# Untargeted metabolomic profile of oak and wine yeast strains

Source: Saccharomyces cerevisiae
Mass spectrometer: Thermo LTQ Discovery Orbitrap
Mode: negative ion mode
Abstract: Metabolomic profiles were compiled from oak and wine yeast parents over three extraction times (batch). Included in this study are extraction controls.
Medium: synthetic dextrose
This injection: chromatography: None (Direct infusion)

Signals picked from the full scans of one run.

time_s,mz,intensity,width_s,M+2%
39,164.071,7.9e4,6,-
39,656.611,7.0e4,5,-
39,655.997,2.4e5,7,-
39,655.742,1.5e5,4,-
39,655.384,1.3e5,2,-
40,655.899,4.4e5,4,-
40,326.645,1.1e5,5,-
40,655.859,4.3e5,3,-
40,163.992,5.9e4,7,-
41,655.957,3.7e5,5,-
42,655.625,1.8e5,2,-
42,655.727,3.0e5,3,-
43,655.914,4.1e5,2,-
43,655.499,1.0e5,2,-
43,196.302,2.5e4,4,-
